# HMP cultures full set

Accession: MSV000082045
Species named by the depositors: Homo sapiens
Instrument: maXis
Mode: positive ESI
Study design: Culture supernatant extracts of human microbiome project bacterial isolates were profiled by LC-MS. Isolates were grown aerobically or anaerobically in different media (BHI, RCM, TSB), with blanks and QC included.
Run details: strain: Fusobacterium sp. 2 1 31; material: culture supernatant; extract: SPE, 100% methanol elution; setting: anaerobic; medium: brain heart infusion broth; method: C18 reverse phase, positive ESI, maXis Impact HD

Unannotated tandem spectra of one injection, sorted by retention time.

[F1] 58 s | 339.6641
ms2 = {85.0298: 7, 86.0576: 32, 110.0714: 15, 115.0895: 7, 120.0812: 100, 121.0816: 8, 123.0569: 7, 125.0665: 7, 129.1035: 6, 130.0637: 20, 141.0669: 7, 143.0842: 11, 155.0802: 17, 158.0901: 7, 171.0746: 15, 175.1209: 13, 177.1029: 71, 178.1051: 10, 182.0855: 8, 185.0933: 7, 205.0956: 11, 226.1174: 10, 227.1040: 11, 238.1255: 14, 244.1299: 9, 284.1449: 13, 304.1636: 7, 326.1552: 13}

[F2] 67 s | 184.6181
ms2 = {83.0584: 27, 84.0798: 40, 86.0952: 56, 87.1047: 11, 110.0715: 100, 111.0744: 9, 114.9589: 6, 120.9635: 8, 125.9646: 9, 136.0961: 7, 139.9959: 13, 148.9613: 12, 152.0656: 12, 156.0677: 14, 157.1252: 9, 160.9711: 10, 164.1219: 6, 165.0758: 10, 166.0584: 6, 178.1317: 14}

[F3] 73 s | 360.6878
ms2 = {84.0435: 29, 84.0784: 30, 86.0608: 12, 86.0932: 24, 110.0713: 76, 111.0641: 12, 116.0709: 68, 129.1004: 65, 171.0736: 15, 175.1148: 15, 193.1420: 14, 197.0924: 12, 208.1315: 15, 211.1008: 16, 226.1198: 25, 228.1683: 18, 230.1570: 13, 239.1448: 27, 243.1691: 13, 253.1192: 13, 260.1965: 25, 272.1287: 15, 289.1528: 32, 305.6768: 15, 315.0166: 12, 355.1557: 16, 359.1634: 15, 360.6908: 100}

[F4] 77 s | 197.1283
ms2 = {84.0407: 6, 84.0657: 12, 84.0779: 10, 116.0686: 8, 120.0753: 10, 139.0895: 12, 142.1186: 11, 154.0723: 21, 169.1337: 14, 174.9712: 6, 179.1193: 6, 193.0997: 6, 197.1306: 100}

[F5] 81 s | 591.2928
ms2 = {110.0701: 29, 138.0588: 12, 145.0547: 7, 148.0644: 7, 171.0777: 10, 178.1357: 15, 197.0844: 11, 217.0828: 10, 223.1527: 12, 233.1445: 9, 235.0943: 7, 251.1647: 10, 263.1107: 7, 318.0783: 7, 332.1498: 36, 336.1555: 9, 367.7078: 8, 380.1582: 7, 414.2473: 11, 426.2295: 10, 436.7648: 7, 474.2527: 21, 474.7486: 9, 517.7648: 14, 518.2708: 12, 522.2713: 9, 582.2839: 7, 591.2930: 100}

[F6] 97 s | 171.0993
ms2 = {88.0215: 6, 144.0786: 6, 171.0981: 100}

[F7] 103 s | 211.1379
ms2 = {84.0757: 20, 86.0944: 100, 105.0332: 12, 110.0675: 8, 114.0923: 10, 120.0821: 24, 122.0813: 7, 132.0428: 8, 137.1105: 16, 138.1281: 11, 147.0445: 7, 149.0971: 8, 153.0628: 14, 153.1412: 7, 154.0625: 7, 157.1020: 9, 161.0985: 10, 163.9393: 7, 166.0869: 17, 167.0880: 7, 168.0802: 8, 170.0131: 8, 175.1260: 13, 176.0745: 7, 183.1456: 28, 185.1672: 7, 200.1130: 10, 206.0385: 7}

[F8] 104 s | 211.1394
ms2 = {84.9567: 4, 85.0668: 4, 86.0971: 16, 91.0553: 5, 98.0580: 7, 102.9709: 3, 103.0450: 5, 105.0574: 4, 114.0899: 13, 115.0920: 5, 120.0836: 12, 125.0011: 4, 125.9822: 4, 137.0831: 6, 143.0753: 3, 152.9455: 4, 153.0625: 4, 154.0694: 5, 155.0712: 4, 155.1433: 4, 166.0879: 7, 167.0048: 6, 168.0888: 4, 168.9532: 4, 183.1491: 16, 185.1143: 5, 193.0978: 4, 211.1424: 100}

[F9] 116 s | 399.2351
ms2 = {84.0446: 9, 86.0963: 11, 95.0605: 6, 107.0627: 5, 128.0761: 6, 129.1012: 8, 136.0757: 5, 139.0859: 6, 158.0970: 5, 170.0205: 8, 178.0513: 6, 181.0991: 9, 205.1012: 7, 213.1554: 6, 221.9701: 6, 223.1291: 5, 227.0992: 8, 229.1573: 11, 251.1155: 12, 254.1464: 7, 263.1096: 6, 268.1422: 11, 271.1757: 5, 283.0931: 7, 284.1250: 5, 286.1481: 16, 329.0925: 7, 399.2384: 100}

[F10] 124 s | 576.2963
ms2 = {86.0947: 37, 98.0582: 33, 110.0695: 45, 120.0806: 72, 127.0887: 34, 155.0860: 34, 177.1061: 23, 195.1129: 23, 198.1134: 20, 211.1478: 19, 213.1200: 29, 216.0960: 20, 217.1282: 100, 226.1151: 65, 235.1155: 20, 245.1306: 79, 266.1280: 53, 288.1911: 66, 314.1731: 100, 331.1445: 41, 332.1479: 21, 350.2067: 78, 419.7147: 38, 428.2160: 89, 470.2366: 26, 573.3085: 25, 574.2859: 28, 576.2881: 66}

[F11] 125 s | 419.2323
ms2 = {86.0595: 15, 86.0951: 39, 127.0908: 10, 129.1000: 16, 143.0818: 12, 155.0786: 32, 171.0750: 8, 173.0897: 10, 183.1479: 12, 187.1079: 100, 188.1111: 21, 197.1029: 29, 209.1094: 8, 214.1286: 17, 227.1340: 8, 227.1751: 7, 241.1307: 8, 244.1273: 49, 245.1355: 17, 265.1580: 8, 268.1292: 9, 270.1401: 12, 292.1647: 8, 298.1560: 10, 375.2168: 10, 382.1952: 8, 384.1989: 10, 385.1974: 8}

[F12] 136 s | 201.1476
ms2 = {84.0782: 3, 86.0955: 100, 87.1008: 3, 88.1022: 4, 112.0669: 4, 112.0843: 7, 113.0716: 6, 114.0560: 3, 115.0866: 3, 116.0673: 4, 126.0499: 3, 131.1015: 4, 132.1058: 4, 133.1097: 3, 138.0551: 3, 140.0867: 3, 149.1161: 3, 152.0750: 3, 155.1119: 3, 156.0892: 3, 166.1172: 2, 168.0789: 3, 175.1181: 21, 176.1189: 3, 183.9660: 3, 185.1034: 7, 194.1238: 3, 195.1500: 4}

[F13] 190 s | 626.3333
ms2 = {86.0970: 9, 116.0699: 22, 160.0509: 29, 178.0600: 51, 183.1499: 45, 188.0437: 22, 206.0556: 23, 207.0586: 6, 211.1452: 65, 212.1497: 12, 229.1538: 17, 255.1236: 5, 263.1068: 4, 273.1343: 100, 274.1379: 12, 293.1808: 5, 301.1295: 71, 302.1398: 14, 326.2065: 73, 327.2149: 14, 344.1779: 5, 398.1836: 88, 399.1830: 9, 414.2337: 5, 414.3014: 5, 511.2751: 12, 512.2679: 10, 583.3225: 6}

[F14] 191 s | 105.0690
ms2 = {79.0544: 13, 81.0357: 10, 105.0681: 100}

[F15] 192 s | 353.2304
ms2 = {86.0954: 18, 96.0754: 11, 105.0671: 14, 110.0701: 26, 117.0570: 11, 123.0553: 15, 131.0464: 12, 135.1144: 12, 157.0836: 11, 166.1301: 18, 169.0989: 14, 178.0939: 11, 179.1221: 31, 185.0915: 11, 195.1165: 14, 213.0688: 13, 213.1261: 11, 219.0154: 12, 230.1451: 15, 235.1039: 55, 236.1090: 27, 255.9982: 13, 288.1443: 12, 307.2033: 21, 311.1539: 12, 351.2149: 35, 351.2529: 14, 353.2307: 100}

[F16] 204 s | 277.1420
ms2 = {79.0537: 3, 89.0757: 3, 91.0548: 3, 105.0707: 5, 124.0082: 3, 149.0607: 4, 161.9944: 4, 171.0571: 3, 178.0779: 3, 185.0687: 5, 191.0853: 3, 193.1613: 5, 211.9866: 3, 214.1116: 5, 215.1402: 4, 229.1069: 4, 231.1459: 3, 231.2574: 3, 247.0398: 4, 248.1033: 6, 249.1077: 4, 257.2694: 5, 259.1659: 6, 259.1873: 4, 260.1745: 14, 263.7435: 4, 275.2753: 100, 277.1396: 40}

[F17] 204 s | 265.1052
ms2 = {105.0685: 12, 115.0041: 14, 117.0584: 8, 123.0385: 11, 133.0817: 12, 143.0790: 11, 176.0878: 13, 178.0723: 12, 193.0875: 9, 196.0971: 7, 207.1297: 13, 215.1220: 38, 216.9710: 7, 223.0681: 9, 223.1211: 13, 224.1232: 29, 232.1281: 15, 233.2126: 10, 240.0800: 8, 240.1060: 15, 240.1266: 15, 242.1248: 9, 243.0509: 9, 243.1359: 21, 249.0998: 10, 254.1967: 10, 263.1299: 6, 265.1075: 100}

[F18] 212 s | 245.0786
ms2 = {86.0600: 12, 120.0810: 14, 127.1142: 14, 129.0678: 7, 154.0730: 11, 190.9863: 11, 193.0777: 9, 201.0109: 8, 205.0203: 13, 206.1023: 13, 209.1495: 9, 212.1626: 10, 225.0572: 11, 226.1767: 8, 241.0014: 10, 242.1443: 9, 245.0765: 100}

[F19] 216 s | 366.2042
ms2 = {86.0925: 7, 114.0424: 10, 137.0879: 10, 139.0501: 22, 140.0297: 6, 187.0167: 9, 192.9528: 6, 206.0878: 6, 207.1113: 100, 208.1144: 12, 217.0161: 6, 222.9176: 8, 228.9262: 9, 235.1093: 22, 235.9933: 6, 236.1000: 7, 254.1224: 9, 282.1900: 6, 285.0665: 10, 285.1132: 6, 287.0234: 5, 303.0814: 5, 315.1967: 6, 320.1975: 6, 331.0039: 6, 361.1220: 6, 364.1971: 6, 364.6713: 8}

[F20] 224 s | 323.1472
ms2 = {84.0882: 5, 84.9595: 7, 148.0417: 4, 162.1432: 6, 183.1395: 6, 193.0762: 6, 204.0607: 4, 226.0920: 4, 233.0366: 4, 244.1256: 6, 251.1304: 11, 265.1110: 5, 266.1534: 4, 275.1238: 5, 280.9438: 5, 282.9456: 2, 313.2007: 7, 315.1112: 4, 317.0443: 4, 321.2097: 4, 323.1450: 100}

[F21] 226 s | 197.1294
ms2 = {98.0578: 6, 109.0994: 7, 114.0726: 5, 135.0936: 7, 141.0576: 8, 141.1294: 7, 154.0724: 9, 168.1331: 9, 169.1309: 15, 197.1280: 100}

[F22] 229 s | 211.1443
ms2 = {86.0966: 27, 91.0503: 5, 98.0566: 3, 99.0630: 6, 109.0659: 5, 114.0880: 11, 119.0167: 6, 127.0814: 6, 131.9290: 10, 137.0966: 7, 138.1236: 5, 154.0728: 6, 167.1327: 3, 169.0207: 6, 193.1315: 5, 209.1338: 9, 209.1582: 5, 211.1452: 100}

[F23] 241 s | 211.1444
ms2 = {83.0791: 10, 86.0950: 12, 98.0615: 5, 114.0895: 14, 125.9820: 8, 130.9988: 11, 138.1289: 10, 140.1471: 4, 143.0004: 5, 153.0604: 5, 154.0732: 12, 155.1048: 7, 166.9523: 5, 167.1527: 5, 183.1508: 7, 211.1452: 100}

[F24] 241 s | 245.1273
ms2 = {91.0586: 12, 98.0610: 17, 100.0739: 6, 120.0809: 17, 124.0878: 10, 130.0651: 10, 154.0405: 5, 155.0836: 8, 174.9924: 9, 178.9542: 9, 197.1313: 9, 200.1086: 9, 204.0176: 9, 217.0023: 8, 221.1092: 13, 226.9132: 8, 227.1992: 10, 245.1303: 100}

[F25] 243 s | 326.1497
ms2 = {114.1281: 6, 117.0482: 8, 122.0695: 6, 140.0482: 11, 155.0316: 8, 156.0112: 7, 159.0572: 7, 166.0527: 7, 167.0601: 73, 168.0725: 10, 185.0693: 43, 194.0812: 8, 208.0880: 13, 213.0642: 23, 229.1181: 7, 250.9508: 7, 262.9449: 9, 263.1467: 6, 266.1632: 8, 279.0462: 12, 280.1028: 9, 280.1444: 100, 281.1455: 47, 282.1420: 6, 303.0850: 11, 305.0360: 15, 324.1503: 7, 326.1538: 96}

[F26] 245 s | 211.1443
ms2 = {84.0796: 10, 86.0958: 19, 98.0562: 18, 99.0634: 7, 110.0619: 7, 114.0936: 6, 126.1250: 7, 128.9848: 6, 134.9804: 6, 140.9418: 6, 143.9408: 10, 155.1566: 6, 158.9698: 9, 183.1524: 20, 186.9224: 6, 211.1463: 100}

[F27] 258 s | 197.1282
ms2 = {102.9513: 11, 138.0595: 9, 152.0268: 10, 152.1030: 6, 153.0672: 8, 153.1113: 10, 169.1302: 8, 170.1370: 9, 173.0692: 11, 174.9715: 6, 176.1063: 10, 186.0912: 7, 197.1300: 100}

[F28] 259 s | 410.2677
ms2 = {84.0847: 16, 85.9263: 12, 98.0955: 9, 135.9851: 8, 142.0268: 10, 143.0296: 9, 147.1158: 7, 152.9982: 10, 155.0028: 7, 161.0607: 7, 168.9549: 10, 198.0504: 7, 211.0397: 13, 214.9667: 7, 238.2505: 87, 256.2646: 47, 265.1766: 9, 269.2485: 8, 272.7931: 8, 288.0906: 9, 308.9279: 10, 323.1542: 9, 336.1593: 7, 336.2170: 17, 339.0797: 10, 385.8088: 7, 392.2547: 12, 410.2683: 100}

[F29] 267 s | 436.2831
ms2 = {83.0839: 4, 84.0812: 4, 96.0819: 4, 98.9848: 3, 110.1010: 4, 137.1398: 4, 140.1441: 6, 151.1377: 4, 155.0072: 13, 173.0229: 20, 176.8827: 6, 225.0411: 4, 234.9590: 4, 264.2690: 81, 265.2773: 19, 282.2806: 26, 283.2785: 5, 291.0999: 4, 362.2486: 7, 363.2381: 6, 379.1273: 6, 393.2520: 3, 418.2202: 5, 418.2736: 28, 419.2792: 7, 420.2831: 4, 431.0165: 3, 436.2841: 100}

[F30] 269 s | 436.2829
ms2 = {81.0705: 5, 84.0821: 3, 95.0828: 3, 98.9817: 4, 109.0983: 2, 110.0971: 2, 116.0686: 1, 121.1033: 2, 129.0968: 2, 137.1291: 2, 142.0241: 4, 155.0158: 4, 155.9210: 1, 159.0143: 1, 173.0249: 4, 198.0535: 3, 255.9877: 1, 264.2681: 74, 265.2763: 10, 266.2715: 1, 282.2815: 23, 283.2809: 6, 318.8575: 2, 362.2486: 10, 363.2467: 2, 418.2724: 35, 419.2655: 3, 436.2840: 100}

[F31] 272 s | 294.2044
ms2 = {110.0697: 5, 112.0373: 11, 115.9641: 7, 129.0668: 5, 189.0102: 5, 213.0766: 5, 213.1775: 10, 221.0986: 7, 229.1294: 9, 232.9271: 7, 233.1275: 5, 250.9349: 7, 252.9524: 6, 268.1801: 5, 269.0699: 9, 285.0935: 7, 294.2052: 100}

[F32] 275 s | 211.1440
ms2 = {85.1038: 3, 86.0952: 24, 92.9995: 6, 97.0997: 3, 113.1079: 3, 114.0892: 5, 115.9603: 5, 124.0793: 5, 125.1038: 2, 138.1254: 4, 145.0580: 6, 153.0652: 13, 154.0599: 6, 156.0940: 3, 167.1510: 3, 174.0980: 3, 176.8965: 2, 211.1457: 100}

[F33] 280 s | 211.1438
ms2 = {86.0967: 11, 98.0651: 11, 114.0918: 6, 116.0308: 9, 138.1311: 4, 154.0670: 8, 155.0753: 9, 155.1545: 6, 167.1476: 5, 168.1368: 4, 170.9607: 4, 181.9244: 6, 183.1351: 3, 184.1446: 6, 187.0044: 6, 187.0251: 6, 194.9071: 4, 201.0523: 6, 211.1450: 100}

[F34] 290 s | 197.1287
ms2 = {98.0594: 16, 99.0622: 12, 167.0606: 6, 180.1835: 5, 182.9749: 7, 197.1262: 100}

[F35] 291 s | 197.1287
ms2 = {100.0753: 12, 111.0429: 9, 125.9647: 4, 133.9659: 9, 142.0812: 13, 153.0624: 9, 153.1454: 12, 154.1218: 8, 155.9769: 8, 165.0230: 9, 167.0714: 13, 169.1325: 16, 174.9702: 7, 180.0935: 8, 197.1302: 100}

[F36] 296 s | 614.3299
ms2 = {81.0320: 4, 97.0303: 5, 98.0632: 4, 104.1056: 4, 126.0565: 10, 127.0499: 4, 138.0548: 53, 139.0607: 9, 144.0665: 16, 168.0633: 25, 180.9584: 4, 186.0762: 30, 187.0862: 3, 191.0997: 4, 204.0867: 100, 205.0967: 6, 206.0963: 3, 207.1248: 4, 218.0585: 3, 240.1352: 3, 266.8320: 4, 308.8557: 3, 416.1265: 4, 427.1196: 3, 492.1737: 3, 493.2556: 3, 528.8873: 4, 577.4048: 4}

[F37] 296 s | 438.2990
ms2 = {84.0811: 2, 98.9827: 1, 111.1174: 1, 125.1328: 1, 142.0250: 3, 155.0096: 11, 198.0527: 2, 266.2847: 69, 267.2883: 12, 284.2950: 34, 285.3014: 9, 297.2799: 2, 364.2620: 13, 365.2695: 2, 395.2534: 1, 420.2339: 1, 420.2876: 21, 421.2968: 5, 422.2914: 1, 438.2996: 100}

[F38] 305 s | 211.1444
ms2 = {86.0951: 8, 98.0614: 5, 114.0934: 9, 122.0841: 6, 125.0340: 3, 131.9036: 4, 138.1251: 4, 140.1375: 4, 140.9777: 6, 144.0832: 4, 145.0073: 6, 150.0629: 5, 166.1199: 4, 183.1513: 12, 186.9583: 5, 186.9843: 5, 195.0814: 4, 211.1464: 100}

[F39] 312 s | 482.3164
ms2 = {83.0874: 5, 112.9996: 2, 121.0959: 3, 164.1364: 2, 166.0150: 2, 177.1093: 2, 202.0612: 4, 203.8690: 3, 221.8342: 3, 244.0650: 3, 247.0187: 4, 253.9625: 3, 261.1638: 2, 275.0391: 4, 283.2639: 100, 284.2648: 13, 286.8949: 2, 287.1872: 2, 297.9086: 4, 313.3056: 4, 326.2763: 2, 348.9539: 4, 366.1561: 3, 402.3680: 8, 404.3712: 3, 441.9857: 3, 478.4878: 2, 482.3131: 48}

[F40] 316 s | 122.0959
ms2 = {79.0522: 12, 103.0503: 7, 105.0705: 100, 122.0936: 20}

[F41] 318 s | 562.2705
ms2 = {95.0867: 1, 111.1139: 1, 139.1078: 1, 154.9342: 1, 164.1227: 2, 187.0551: 1, 195.0890: 1, 209.0892: 1, 228.9087: 1, 244.0727: 2, 252.9709: 1, 283.2638: 100, 284.2670: 15, 305.8056: 1, 316.9127: 1, 405.2137: 1, 435.0823: 1, 468.7087: 1, 482.3134: 21, 483.3153: 6, 484.3041: 1, 496.9872: 1, 509.0374: 1, 525.2023: 2, 537.5225: 1, 559.1071: 1, 562.2766: 10}

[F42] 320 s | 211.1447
ms2 = {86.0959: 23, 96.9939: 5, 98.0615: 25, 125.0733: 10, 127.0854: 10, 139.0150: 7, 139.0844: 10, 150.1284: 6, 153.0517: 6, 165.1414: 10, 180.0079: 8, 183.1476: 6, 194.1202: 6, 209.0521: 4, 211.1453: 100}

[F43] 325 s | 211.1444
ms2 = {84.9612: 8, 86.0951: 5, 87.1010: 5, 98.0587: 10, 114.0932: 15, 125.0701: 7, 125.9847: 3, 131.0018: 7, 150.1129: 6, 154.0714: 23, 155.8855: 5, 161.9824: 4, 163.1045: 6, 166.9482: 6, 169.1013: 3, 193.0803: 9, 198.0751: 6, 211.1460: 100}

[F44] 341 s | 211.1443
ms2 = {80.9459: 6, 86.0961: 40, 98.0588: 13, 129.0890: 5, 130.9381: 4, 139.0365: 9, 139.1293: 8, 140.1510: 7, 149.0099: 6, 164.9980: 5, 174.9522: 3, 183.1513: 6, 184.1387: 5, 185.1035: 7, 211.1451: 100}

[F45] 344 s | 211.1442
ms2 = {84.9587: 7, 86.0920: 5, 98.0597: 15, 99.9587: 7, 122.0824: 9, 127.0848: 4, 138.1259: 6, 155.0780: 12, 155.1535: 10, 156.9762: 6, 165.1324: 8, 175.9057: 10, 183.1541: 13, 194.1198: 8, 195.0656: 6, 198.0927: 7, 211.1468: 100}

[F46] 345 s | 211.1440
ms2 = {86.0954: 14, 87.9542: 8, 98.0590: 14, 114.0901: 16, 127.0899: 5, 138.0985: 10, 170.8544: 7, 211.1460: 100}

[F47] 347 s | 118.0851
ms2 = {75.9278: 9, 76.9332: 11, 94.9357: 7, 102.9467: 11, 118.0843: 100}

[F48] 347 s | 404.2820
ms2 = {83.0788: 10, 96.9917: 7, 121.1047: 9, 140.0379: 100, 141.0371: 8, 142.0388: 9, 158.9271: 9, 166.9548: 8, 170.9564: 7, 185.0755: 10, 191.0825: 10, 249.0976: 10, 249.1561: 9, 251.0768: 11, 264.8652: 7, 284.2762: 5, 300.3542: 12, 327.0745: 7, 332.0080: 19, 342.1703: 14, 347.1814: 8, 348.9984: 13, 349.9841: 9, 361.2162: 8, 376.0240: 16, 401.3513: 12, 402.3531: 7, 404.2827: 24}

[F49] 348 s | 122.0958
ms2 = {101.0301: 8, 103.0531: 7, 105.0707: 100, 106.0732: 6, 111.0218: 4, 122.0982: 14}

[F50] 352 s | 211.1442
ms2 = {86.0924: 6, 98.0590: 12, 100.0750: 6, 109.1031: 6, 114.0879: 5, 134.9773: 4, 137.0962: 7, 138.1295: 10, 155.0728: 6, 159.0880: 9, 166.0533: 7, 182.9784: 8, 183.1548: 7, 195.9792: 5, 201.0114: 8, 204.9318: 6, 211.1450: 100}

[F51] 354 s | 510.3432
ms2 = {83.0844: 2, 95.0854: 2, 111.1155: 2, 145.0923: 4, 152.0708: 2, 164.1265: 3, 239.9649: 2, 244.0884: 3, 245.0911: 3, 273.8466: 2, 282.9738: 2, 292.1223: 2, 294.8303: 1, 299.1946: 2, 311.2942: 100, 312.2991: 18, 313.2954: 1, 322.1247: 2, 337.1584: 1, 368.8485: 2, 408.8675: 1, 413.1833: 2, 430.3826: 5, 431.0520: 2, 431.3863: 2, 470.0663: 2, 473.1456: 2, 510.3471: 41}
